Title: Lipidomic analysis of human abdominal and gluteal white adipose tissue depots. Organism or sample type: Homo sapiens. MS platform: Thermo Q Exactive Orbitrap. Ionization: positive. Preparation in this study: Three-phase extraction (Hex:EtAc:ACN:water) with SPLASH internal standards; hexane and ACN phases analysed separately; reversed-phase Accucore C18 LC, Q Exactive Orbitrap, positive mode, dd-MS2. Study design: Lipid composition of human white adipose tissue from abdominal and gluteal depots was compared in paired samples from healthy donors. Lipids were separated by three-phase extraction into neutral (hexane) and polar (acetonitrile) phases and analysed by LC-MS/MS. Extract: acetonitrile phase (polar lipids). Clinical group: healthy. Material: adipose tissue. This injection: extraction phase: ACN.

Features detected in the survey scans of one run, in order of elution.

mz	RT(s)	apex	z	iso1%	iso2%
885.7897	1459	6.2e4	-	-	-
335.2567	1459	6.1e4	-	-	-
627.2382	1459	5.7e4	-	-	-
761.2223	1459	5.0e4	-	-	-
820.7403	1459	4.1e4	-	-	-
481.2852	1461	5.5e4	-	-	-
820.7792	1464	4.9e4	-	-	-
432.9194	1467	6.6e4	-	-	-
626.5372	1467	5.5e4	-	-	-
479.1073	1469	4.5e4	-	-	-
329.3615	1469	4.4e4	-	-	-
714.4706	1472	6.2e4	-	-	-
396.9078	1472	5.2e4	-	-	-
311.2952	1472	5.0e4	-	-	-
372.1671	1472	4.9e4	-	-	-
413.2386	1472	4.1e4	-	-	-
460.2933	1475	4.9e4	-	-	-
532.8830	1475	4.8e4	-	-	-
613.1846	1475	3.8e4	-	-	-
329.1599	1477	4.6e4	-	-	-
450.3588	1485	5.3e4	-	-	-
518.4336	1485	4.2e4	-	-	-
582.8635	1488	5.4e4	-	-	-
267.2325	1488	5.4e4	-	-	-
264.9290	1491	5.3e4	-	-	-
625.8516	1491	4.7e4	-	-	-
271.1159	1491	4.6e4	-	-	-
864.7662	1493	2.7e5	1	58	-
892.7975	1493	2.4e5	1	48	-
866.7811	1493	1.9e5	1	55	-
890.7824	1493	1.7e5	1	72	-
836.7349	1493	1.1e5	1	63	-
849.7748	1493	9.8e4	-	-	-
862.7520	1493	9.6e4	-	-	-
460.9253	1493	9.0e4	-	-	-
880.7626	1493	8.9e4	-	-	-
853.7309	1493	7.6e4	-	-	-
797.7438	1493	5.5e4	-	-	-
392.9376	1493	5.1e4	-	-	-
760.5847	1493	4.7e4	-	-	-
810.7195	1493	4.5e4	-	-	-
457.2757	1496	5.4e4	-	-	-
357.2044	1496	5.2e4	-	-	-
585.4781	1496	5.1e4	-	-	-
703.8688	1496	4.8e4	-	-	-
281.2119	1496	4.1e4	-	-	-
810.7530	1501	5.2e4	-	-	-
383.3163	1501	4.5e4	-	-	-
886.7682	1504	6.6e4	-	-	-
409.2727	1504	4.8e4	-	-	-
369.4295	1507	4.1e4	-	-	-
353.2310	1507	4.0e4	-	-	-
726.6249	1507	4.0e4	-	-	-
770.8526	1510	2.5e5	-	-	-
528.9135	1510	5.7e4	-	-	-
319.2252	1510	5.3e4	-	-	-
923.8158	1510	5.2e4	-	-	-
315.1788	1510	4.4e4	-	-	-
684.6135	1510	4.0e4	-	-	-
787.8429	1512	1.1e5	-	-	-
672.7790	1512	5.7e4	-	-	-
358.3685	1512	4.4e4	-	-	-
964.7860	1515	7.2e4	-	-	-
643.8364	1515	6.4e4	-	-	-
281.2117	1515	5.3e4	-	-	-
299.1475	1518	4.8e4	-	-	-
833.2432	1518	4.6e4	-	-	-
613.5610	1518	4.4e4	-	-	-
426.2190	1520	7.0e4	-	-	-
635.8809	1520	6.9e4	-	-	-
820.7794	1520	6.5e4	-	-	-
385.2108	1520	5.1e4	-	-	-
767.7851	1523	5.1e4	-	-	-
413.2384	1523	4.3e4	-	-	-
888.7670	1525	5.4e4	-	-	-
325.2005	1525	4.6e4	-	-	-
344.2997	1525	4.0e4	-	-	-
557.8647	1528	5.4e4	-	-	-
329.3614	1528	5.3e4	-	-	-
853.7314	1528	4.7e4	-	-	-
714.4712	1531	5.9e4	-	-	-
409.3728	1531	5.6e4	-	-	-
679.3674	1533	4.6e4	-	-	-
450.8967	1536	5.7e4	-	-	-
906.8276	1539	8.5e4	-	-	-
862.7519	1539	6.5e4	-	-	-
837.7372	1539	5.9e4	-	-	-
879.7473	1539	5.1e4	-	-	-
797.7434	1539	4.8e4	-	-	-
270.3161	1541	5.2e4	-	-	-
855.7430	1541	4.5e4	-	-	-
879.8213	1541	4.4e4	-	-	-
341.2686	1541	4.4e4	-	-	-
500.9069	1541	4.2e4	-	-	-
548.3472	1544	5.0e4	-	-	-
633.8078	1544	5.0e4	-	-	-
613.5610	1544	4.9e4	-	-	-
906.7757	1544	4.8e4	-	-	-
954.7574	1544	4.5e4	-	-	-
338.3424	1544	4.1e4	-	-	-
489.8771	1547	6.3e4	-	-	-
298.2462	1547	5.9e4	-	-	-
684.6139	1549	5.1e4	-	-	-
810.7199	1549	4.9e4	-	-	-
406.9538	1552	6.7e4	-	-	-
845.8013	1552	6.4e4	-	-	-
357.2043	1552	5.2e4	-	-	-
446.3484	1552	3.8e4	-	-	-
838.8398	1555	1.5e5	-	-	-
481.2848	1555	5.7e4	-	-	-
567.8935	1560	8.7e4	-	-	-
556.9443	1560	6.7e4	-	-	-
703.8683	1560	5.6e4	-	-	-
460.2933	1560	5.0e4	-	-	-
625.8514	1560	4.7e4	-	-	-
896.7982	1563	9.6e4	-	-	-
767.7859	1563	5.8e4	-	-	-
300.2174	1563	4.6e4	-	-	-
687.4435	1563	4.4e4	-	-	-
342.2643	1563	4.0e4	-	-	-
476.3313	1565	6.0e4	-	-	-
369.4294	1565	5.5e4	-	-	-
701.7950	1565	4.7e4	-	-	-
596.9009	1565	4.4e4	-	-	-
454.8665	1565	4.3e4	-	-	-
613.1840	1565	4.1e4	-	-	-
267.2324	1568	4.7e4	-	-	-
399.3478	1568	4.2e4	-	-	-
336.2387	1571	5.2e4	-	-	-
261.1491	1571	5.2e4	-	-	-
402.3584	1571	5.1e4	-	-	-
464.9125	1573	5.8e4	-	-	-
405.2642	1573	4.5e4	-	-	-
974.8153	1576	6.9e4	-	-	-
319.2253	1576	5.5e4	-	-	-
418.3495	1576	4.9e4	-	-	-
264.9291	1576	4.6e4	-	-	-
830.8087	1579	5.6e4	-	-	-
641.4681	1579	4.0e4	-	-	-
660.2923	1581	5.8e4	-	-	-
803.5453	1581	5.4e4	-	-	-
432.9194	1584	5.3e4	-	-	-
613.5611	1584	4.3e4	-	-	-
413.2384	1587	4.6e4	-	-	-
350.0641	1587	4.5e4	-	-	-
269.1369	1587	4.5e4	-	-	-
518.4334	1587	4.5e4	-	-	-
450.8967	1589	5.5e4	-	-	-
838.7506	1592	1.5e5	1	60	-
891.7863	1592	5.1e4	-	-	-
684.6139	1592	4.8e4	-	-	-
726.6248	1592	4.7e4	-	-	-
714.4702	1595	5.4e4	-	-	-
708.5141	1595	5.3e4	-	-	-
906.7759	1595	5.0e4	-	-	-
879.8213	1595	4.8e4	-	-	-
344.2995	1597	4.4e4	-	-	-
810.7186	1600	5.0e4	-	-	-
502.4113	1600	4.8e4	-	-	-
298.2462	1602	5.4e4	-	-	-
894.8110	1605	6.4e4	-	-	-
820.7404	1605	5.3e4	-	-	-
532.3857	1608	4.4e4	-	-	-
326.2333	1608	4.2e4	-	-	-
414.8508	1610	4.5e4	-	-	-
326.3424	1613	6.1e4	-	-	-
833.2431	1613	5.3e4	-	-	-
448.2809	1613	4.4e4	-	-	-
388.3431	1618	1.1e5	-	-	-
627.2377	1618	7.0e4	-	-	-
701.7949	1618	4.6e4	-	-	-
404.2382	1618	4.3e4	-	-	-
459.3031	1621	9.2e4	-	-	-
480.3697	1621	5.2e4	-	-	-
409.3729	1621	5.0e4	-	-	-
283.8404	1621	4.6e4	-	-	-
549.5084	1624	2.6e5	-	-	-
797.7434	1624	5.9e4	-	-	-
325.2004	1624	5.8e4	-	-	-
548.3474	1624	5.2e4	-	-	-
726.6250	1624	5.0e4	-	-	-
487.8033	1624	4.5e4	-	-	-
429.8443	1626	9.5e4	-	-	-
613.1842	1626	5.2e4	-	-	-
307.1905	1626	5.1e4	-	-	-
332.9999	1626	4.7e4	-	-	-
874.7872	1626	4.2e4	-	-	-
411.1730	1629	1.4e5	-	-	-
371.8853	1629	6.9e4	-	-	-
261.1492	1629	6.2e4	-	-	-
761.2220	1629	5.6e4	-	-	-
648.4638	1632	9.0e4	-	-	-
334.8374	1632	6.7e4	-	-	-
363.1722	1632	6.5e4	-	-	-
489.8769	1632	4.8e4	-	-	-
532.3861	1632	4.7e4	-	-	-
282.2798	1634	7.7e4	-	-	-
553.7937	1634	6.1e4	-	-	-
774.2751	1634	5.6e4	-	-	-
555.7909	1634	5.3e4	-	-	-
518.3704	1634	4.7e4	-	-	-
256.2640	1637	1.6e5	-	-	-
287.2223	1637	1.0e5	-	-	-
370.2956	1637	6.8e4	-	-	-
391.3419	1637	6.4e4	-	-	-
267.2324	1637	6.0e4	-	-	-
684.6142	1637	5.1e4	-	-	-
298.2026	1637	5.0e4	-	-	-
300.2175	1637	4.7e4	-	-	-
879.8210	1637	4.5e4	-	-	-
341.0942	1640	6.5e4	-	-	-
454.8664	1640	5.5e4	-	-	-
293.8691	1640	5.3e4	-	-	-
551.2193	1640	5.1e4	-	-	-
407.2798	1640	4.6e4	-	-	-
507.1394	1640	4.5e4	-	-	-
376.2702	1642	1.2e5	-	-	-
332.8405	1642	6.7e4	-	-	-
660.2919	1642	4.6e4	-	-	-
381.3418	1642	4.5e4	-	-	-
478.1794	1645	8.8e4	-	-	-
419.8152	1645	6.9e4	-	-	-
317.3056	1645	5.8e4	-	-	-
593.5995	1648	7.6e4	-	-	-
361.8565	1648	6.9e4	-	-	-
417.8184	1648	6.0e4	-	-	-
415.1066	1648	5.6e4	-	-	-
803.5443	1648	4.5e4	-	-	-
313.1627	1648	4.2e4	-	-	-
331.2251	1648	4.1e4	-	-	-
475.3107	1650	8.4e4	-	-	-
701.2562	1650	6.6e4	-	-	-
460.2935	1650	5.2e4	-	-	-
304.2490	1650	5.2e4	-	-	-
281.8432	1650	5.2e4	-	-	-
270.3161	1650	5.1e4	-	-	-
257.1905	1653	1.2e5	-	-	-
338.3424	1653	5.7e4	-	-	-
596.7590	1653	4.4e4	-	-	-
286.9588	1656	2.9e5	-	-	-
528.7721	1656	6.2e4	-	-	-
550.5114	1656	5.6e4	-	-	-
450.8966	1656	5.3e4	-	-	-
420.2500	1656	5.1e4	-	-	-
283.8404	1656	4.6e4	-	-	-
439.3833	1658	1.4e5	-	-	-
687.4438	1658	6.4e4	-	-	-
643.8361	1658	5.2e4	-	-	-
311.2951	1658	5.2e4	-	-	-
333.0000	1658	4.7e4	-	-	-
495.8350	1661	1.2e5	-	-	-
291.8720	1661	7.0e4	-	-	-
837.7376	1661	5.9e4	-	-	-
264.8530	1661	5.4e4	-	-	-
399.3478	1661	5.0e4	-	-	-
401.2184	1664	1.2e5	-	-	-
313.0977	1664	9.8e4	-	-	-
266.8501	1664	5.6e4	-	-	-
325.2375	1664	5.6e4	-	-	-
414.8509	1664	5.5e4	-	-	-
460.7840	1664	5.5e4	-	-	-
516.3914	1664	4.7e4	-	-	-
391.2586	1664	4.1e4	-	-	-
359.8594	1666	8.6e4	-	-	-
659.5145	1666	6.9e4	-	-	-
504.3212	1666	5.7e4	-	-	-
518.4335	1666	4.2e4	-	-	-
328.0821	1669	2.6e5	-	-	-
314.1474	1669	2.4e5	-	-	-
422.3272	1669	1.3e5	-	-	-
450.3588	1669	1.0e5	-	-	-
601.5244	1669	6.2e4	-	-	-
255.1960	1669	6.2e4	-	-	-
853.7314	1669	5.2e4	-	-	-
331.0028	1672	4.0e5	-	-	-
344.8664	1672	1.6e5	-	-	-
311.1273	1672	7.1e4	-	-	-
415.1067	1672	5.5e4	-	-	-
433.3322	1674	1.4e5	-	-	-
481.2850	1674	5.5e4	-	-	-
810.7213	1674	5.0e4	-	-	-
487.8032	1674	4.6e4	-	-	-
392.7962	1677	6.1e4	-	-	-
464.8953	1677	5.3e4	-	-	-
267.2325	1677	5.1e4	-	-	-
891.7861	1677	4.4e4	-	-	-
265.1805	1680	1.1e5	-	-	-
879.7476	1680	5.5e4	-	-	-
726.6250	1680	5.1e4	-	-	-
457.2764	1680	4.6e4	-	-	-
333.0000	1680	4.6e4	-	-	-
637.3065	1682	1.7e5	-	-	-
427.8475	1682	1.5e5	-	-	-
419.3165	1685	5.4e5	-	-	-
845.8013	1687	5.1e4	-	-	-
400.8283	1690	1.4e5	-	-	-
285.2430	1690	9.1e4	-	-	-
405.2645	1690	5.0e4	-	-	-
613.1838	1690	4.6e4	-	-	-
303.2900	1693	6.1e4	-	-	-
670.5634	1693	5.6e4	-	-	-
298.2461	1693	5.2e4	-	-	-
389.2693	1693	5.1e4	-	-	-
392.9374	1693	4.1e4	-	-	-
468.8160	1695	1.3e5	-	-	-
276.8789	1695	6.3e4	-	-	-
699.5974	1695	5.7e4	-	-	-
272.2226	1695	5.0e4	-	-	-
408.9175	1695	4.8e4	-	-	-
645.4991	1695	4.2e4	-	-	-
419.2479	1698	2.6e5	-	-	-
638.3102	1698	7.3e4	-	-	-
341.2329	1701	6.2e4	-	-	-
626.5373	1701	6.1e4	-	-	-
305.1730	1701	5.5e4	-	-	-
415.2117	1701	5.3e4	-	-	-
270.3160	1701	5.2e4	-	-	-
383.3164	1701	5.0e4	-	-	-
528.7719	1701	5.0e4	-	-	-
497.8320	1703	8.0e4	-	-	-
629.5556	1703	6.0e4	-	-	-
835.7720	1703	4.8e4	-	-	-
402.8252	1706	1.5e5	-	-	-
330.0091	1706	1.3e5	-	-	-
301.9009	1706	9.3e4	-	-	-
336.2387	1706	6.0e4	-	-	-
402.3585	1706	5.7e4	-	-	-
454.8663	1706	5.6e4	-	-	-
470.8129	1709	1.1e5	-	-	-
470.3337	1709	8.8e4	-	-	-
279.1806	1709	8.3e4	-	-	-
464.3749	1709	5.6e4	-	-	-
270.2147	1709	5.3e4	-	-	-
644.4956	1711	1.2e5	-	-	-
420.3198	1714	1.7e5	-	-	-
328.0121	1714	1.5e5	-	-	-
377.3270	1714	1.1e5	-	-	-
537.1675	1714	6.4e4	-	-	-
329.3613	1714	5.5e4	-	-	-
347.3162	1714	5.4e4	-	-	-
476.3306	1714	5.3e4	-	-	-
559.5174	1714	4.8e4	-	-	-
298.2026	1714	4.8e4	-	-	-
261.2429	1714	4.8e4	-	-	-
289.2743	1717	1.1e5	-	-	-
615.4872	1717	8.8e4	-	-	-
432.3328	1717	7.3e4	-	-	-
356.3892	1717	6.2e4	-	-	-
267.1209	1717	5.2e4	-	-	-
456.3180	1717	4.9e4	-	-	-
430.2660	1717	4.6e4	-	-	-
369.8885	1722	1.8e5	-	-	-
267.2324	1722	5.3e4	-	-	-
351.2528	1722	5.2e4	-	-	-
550.5116	1727	6.7e4	-	-	-
504.3210	1727	6.0e4	-	-	-
536.8036	1730	1.4e5	-	-	-
631.8103	1730	1.1e5	-	-	-
315.2537	1730	1.0e5	-	-	-
699.5978	1730	6.2e4	-	-	-
460.2935	1733	5.6e4	-	-	-
409.3731	1733	5.4e4	-	-	-
774.2742	1733	5.2e4	-	-	-
410.9407	1733	5.2e4	-	-	-
619.3533	1735	8.0e4	-	-	-
328.2486	1735	5.4e4	-	-	-
906.7752	1735	5.4e4	-	-	-
363.2534	1738	1.2e5	-	-	-
701.7946	1738	7.0e4	-	-	-
329.1598	1738	5.7e4	-	-	-
803.5438	1738	5.1e4	-	-	-
356.2893	1738	4.8e4	-	-	-
313.1625	1738	4.7e4	-	-	-
285.2987	1741	8.9e4	-	-	-
283.1524	1741	5.3e4	-	-	-
338.3422	1741	5.0e4	-	-	-
259.1910	1743	1.4e5	-	-	-
460.3644	1743	9.4e4	-	-	-
263.0820	1743	8.6e4	-	-	-
306.2432	1743	8.0e4	-	-	-
593.5991	1743	6.1e4	-	-	-
430.2664	1743	5.6e4	-	-	-
833.2432	1743	5.6e4	-	-	-
852.7297	1743	4.7e4	-	-	-
280.1630	1746	2.4e5	-	-	-
849.7744	1746	5.9e4	-	-	-
414.8505	1746	5.9e4	-	-	-
601.5241	1748	5.1e4	-	-	-
797.7432	1748	4.8e4	-	-	-
305.1729	1751	6.2e4	-	-	-
436.8596	1751	5.2e4	-	-	-
288.9558	1754	9.3e4	-	-	-
448.3513	1754	8.0e4	-	-	-
475.4156	1754	6.9e4	-	-	-
614.9034	1754	6.3e4	-	-	-
332.9998	1754	5.4e4	-	-	-
357.2042	1754	5.0e4	-	-	-
284.9618	1756	2.8e5	-	-	-
538.8007	1756	1.1e5	-	-	-
344.2993	1756	4.9e4	-	-	-
